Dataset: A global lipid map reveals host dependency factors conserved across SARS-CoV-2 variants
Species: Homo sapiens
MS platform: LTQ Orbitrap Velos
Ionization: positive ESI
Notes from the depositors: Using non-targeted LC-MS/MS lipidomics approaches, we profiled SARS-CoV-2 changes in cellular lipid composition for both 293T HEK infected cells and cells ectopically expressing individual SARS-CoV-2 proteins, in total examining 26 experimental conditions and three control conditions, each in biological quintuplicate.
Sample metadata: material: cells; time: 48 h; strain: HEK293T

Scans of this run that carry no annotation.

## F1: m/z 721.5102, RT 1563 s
184.0781, 100;
702.7937, 89;
703.7067, 79;
397.2715, 39;
595.4398, 31;
663.7437, 30;
661.6797, 28;
581.4310, 26;
639.1398, 22;
704.5089, 19;
620.8037, 15;
597.6126, 13;
185.1282, 13;
291.3182, 12;
685.7702, 12;
605.5078, 12;
660.9222, 11;
453.4526, 11

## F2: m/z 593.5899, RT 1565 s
309.3266, 100;
575.5538, 53;
281.3185, 43;
327.3928, 32;
310.3493, 30;
576.5038, 18;
155.0919, 18;
169.1630, 17;
337.3733, 16;
141.1002, 16;
319.3076, 13;
127.1173, 12;
113.0090, 9;
511.4454, 8;
533.5161, 8;
183.2273, 7;
239.2477, 6;
535.3210, 6

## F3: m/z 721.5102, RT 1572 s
184.0006, 100;
397.4468, 96;
703.8923, 78;
595.3785, 69;
597.6222, 54;
663.3624, 49;
702.8713, 49;
365.3902, 42;
581.6528, 42;
639.0381, 38;
704.6608, 36;
185.1898, 32;
661.5547, 30;
623.5561, 27;
431.3998, 22;
652.9322, 19;
611.5787, 19;
679.5491, 18

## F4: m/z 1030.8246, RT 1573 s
766.6526, 100;
948.7735, 71;
962.8828, 47;
504.4522, 33;
970.5919, 29;
1013.7410, 22;
971.7477, 18;
748.6409, 17;
847.7736, 15;
1012.8535, 14;
984.9196, 13;
1011.9304, 12;
1000.9504, 10;
924.6921, 8;
988.7632, 7;
999.8445, 7;
972.7245, 7;
885.6246, 7

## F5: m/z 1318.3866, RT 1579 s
782.6749, 100;
1301.0677, 94;
856.7491, 79;
858.0334, 75;
1216.8190, 43;
1233.7838, 30;
1261.2943, 25;
776.0704, 15;
1203.2257, 14;
1183.5176, 13

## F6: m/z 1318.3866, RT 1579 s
1179.9801, 100;
1258.3824, 89;
1299.8652, 78;
687.2069, 58;
1274.9642, 41;
565.6028, 38;
910.8291, 32;
1018.2509, 27;
1184.8534, 27;
581.4474, 21;
1301.0883, 14;
1279.9429, 13;
281.2336, 7

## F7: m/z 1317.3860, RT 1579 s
686.4396, 100;
1299.1560, 92;
1074.0129, 38;
658.4247, 29;
1231.4131, 26;
1270.7653, 24;
1205.1022, 22;
1239.3165, 22;
1273.4849, 20;
1053.9167, 20;
1180.7212, 19;
525.9425, 17;
1249.7107, 17;
1040.8549, 17;
1097.2151, 16;
824.7922, 14;
1141.0516, 12;
1173.8640, 12

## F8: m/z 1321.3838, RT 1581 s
1159.9211, 100;
682.4674, 51;
1303.5784, 32;
664.5924, 30;
1289.3650, 26;
1263.1232, 23;
1201.9922, 23;
736.4440, 21;
867.2725, 15;
916.3829, 12;
1261.4943, 11;
1291.1165, 8;
1304.8281, 4

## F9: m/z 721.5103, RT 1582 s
702.7754, 100;
184.0391, 97;
397.2810, 74;
639.5568, 56;
703.7826, 55;
663.4679, 43;
660.8627, 30;
623.7059, 29;
581.4421, 27;
364.2094, 25;
580.6616, 24;
638.8248, 24;
661.8301, 24;
185.1555, 20;
704.7935, 19;
619.3137, 17;
685.5157, 16;
365.3978, 15

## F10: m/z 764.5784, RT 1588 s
746.5619, 100;
493.3926, 71;
521.4267, 57;
549.5573, 57;
745.5683, 42;
519.4090, 21;
523.5302, 21;
491.3651, 20;
577.4945, 20;
467.4482, 20;
495.5369, 19;
747.7139, 18;
465.3878, 15;
706.7219, 11;
507.5361, 11;
497.5361, 11;
547.4081, 9;
705.4273, 6

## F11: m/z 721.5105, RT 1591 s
184.1178, 100;
639.1369, 78;
703.7043, 52;
702.8834, 48;
663.2635, 46;
397.4517, 30;
663.9470, 29;
623.7202, 26;
364.3683, 25;
365.3527, 24;
661.5739, 24;
597.6479, 24;
185.0781, 23;
577.1365, 22;
366.3279, 21;
369.1929, 18;
675.6315, 16;
674.9186, 15

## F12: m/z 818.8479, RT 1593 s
551.7072, 100;
552.3711, 35;
605.6617, 17;
533.6306, 2;
800.9145, 1

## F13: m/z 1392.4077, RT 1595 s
1375.4736, 100;
1333.4062, 79;
1376.1865, 41;
1330.4742, 16;
1123.1292, 11

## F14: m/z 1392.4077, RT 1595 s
1307.6016, 100;
1390.6293, 65;
1237.9613, 61;
1126.8766, 58;
1081.8850, 45;
1374.6083, 41;
1386.6802, 37;
1332.0662, 29;
1334.7679, 28;
1339.2872, 24;
1351.1201, 24;
1375.3199, 21;
1113.9404, 15;
976.8925, 12;
1148.5197, 12;
1333.5745, 4

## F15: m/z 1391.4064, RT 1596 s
1374.0457, 100;
1331.9421, 35;
1292.0967, 24;
1053.4950, 21;
1331.2640, 20;
1348.2507, 20;
1332.9756, 16;
1365.8947, 12;
1147.3026, 12;
1344.3999, 11;
1080.0710, 10;
645.9554, 9;
917.6224, 8;
983.4155, 7;
1355.4200, 6;
1330.5431, 6;
1301.7230, 5;
850.7915, 4

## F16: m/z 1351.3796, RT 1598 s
1334.8757, 100;
1334.0000, 49;
1008.8675, 41;
1003.9549, 39;
1160.3489, 38;
1322.6857, 29;
1293.0568, 28;
1006.2633, 22;
1096.6298, 20;
770.8698, 18;
1294.3169, 18;
1253.9049, 14;
1307.3137, 11;
914.8928, 10;
1297.2773, 7;
1112.2227, 5;
1290.9783, 5

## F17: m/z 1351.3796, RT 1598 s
1333.3739, 100;
1232.2131, 68;
1304.8549, 60;
1291.1897, 45;
1107.0271, 39;
943.9490, 37;
1067.0469, 37;
1235.3827, 36;
1262.2926, 34;
789.8077, 32;
1334.1794, 31;
957.4429, 30;
1073.6895, 29;
1247.5482, 25;
972.8558, 23;
1081.1813, 20;
1121.2753, 20;
1282.8589, 18

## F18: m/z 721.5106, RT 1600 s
184.0149, 100;
703.6146, 91;
702.7168, 72;
397.1765, 46;
364.2894, 39;
663.5851, 36;
661.5478, 36;
356.3260, 33;
366.3308, 25;
653.1782, 23;
581.5385, 22;
370.4543, 22;
338.3798, 18;
712.6956, 16;
639.3970, 16;
597.6659, 16;
382.4471, 15;
623.5734, 15

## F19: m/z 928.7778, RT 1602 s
928.7842, 100;
910.6875, 34;
643.6765, 12;
911.7723, 11;
644.6536, 9;
664.6647, 8;
504.5456, 7;
672.7601, 6;
868.6437, 5;
869.5023, 4;
646.6014, 4;
690.5569, 4;
882.7025, 3;
796.7933, 3;
627.6732, 3;
645.6281, 3;
846.6305, 3;
323.3686, 3

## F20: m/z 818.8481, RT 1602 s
552.0997, 100;
551.4621, 81;
268.2758, 41;
605.5879, 17;
800.6633, 2;
547.4767, 2;
549.5493, 2;
533.5268, 1;
801.6046, 1

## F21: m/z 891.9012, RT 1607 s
341.3543, 100;
605.6013, 73;
338.3073, 16;
268.3014, 7;
891.9027, 3

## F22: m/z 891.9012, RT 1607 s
341.6802, 100;
605.7385, 86;
606.3740, 33;
268.3372, 5;
767.7504, 1;
873.8880, 1

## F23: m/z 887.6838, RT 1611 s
856.8619, 100;
854.8287, 37;
702.7593, 29;
857.7953, 27;
855.8664, 24;
871.9221, 23

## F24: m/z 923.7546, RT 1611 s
923.7671, 100;
641.5235, 15;
313.9133, 8;
227.1736, 7;
740.6772, 7;
839.0579, 7;
265.2957, 7;
342.2214, 7;
343.1793, 7;
502.6843, 7;
879.1492, 7;
327.0685, 6;
347.2394, 6;
118.0304, 5

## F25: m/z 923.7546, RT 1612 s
864.6877, 100;
641.5026, 62;
595.4423, 33;
905.8631, 24;
639.5295, 23;
805.7531, 23;
667.5522, 19;
865.6855, 18;
880.3470, 17;
671.5953, 15;
841.6317, 15;
321.1796, 13;
579.5253, 11;
351.1740, 10;
740.6191, 10;
750.6772, 9;
825.7430, 9;
617.9355, 8

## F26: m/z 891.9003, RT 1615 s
341.3544, 100;
605.6016, 73;
338.3074, 14;
268.3015, 6;
891.9029, 4;
341.4158, 1

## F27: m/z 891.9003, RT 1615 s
605.6231, 100;
606.2635, 62;
268.3141, 6;
874.0018, 1;
338.3424, 1

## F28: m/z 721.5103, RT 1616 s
184.0040, 100;
703.7101, 97;
702.6489, 60;
660.9365, 38;
639.7471, 29;
663.5343, 28;
397.1829, 28;
581.5544, 26;
364.4326, 25;
692.7743, 25;
366.3268, 24;
661.6909, 23;
597.5593, 21;
704.6265, 20;
365.4329, 19;
605.4483, 18;
636.4135, 18;
644.8013, 18

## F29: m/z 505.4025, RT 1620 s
487.5032, 100;
488.3603, 59;
253.0109, 50;
445.4137, 27;
423.2158, 21;
497.1629, 19;
486.6686, 19;
437.1143, 18;
431.3001, 18;
384.9520, 17;
447.2705, 16;
329.2723, 15;
422.2466, 14;
444.7528, 14;
417.2736, 13;
469.6676, 12;
263.0782, 11;
269.0845, 10

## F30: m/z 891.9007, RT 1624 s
341.3547, 100;
605.6020, 74;
338.3077, 15;
268.3016, 7;
891.9036, 4;
341.2930, 1
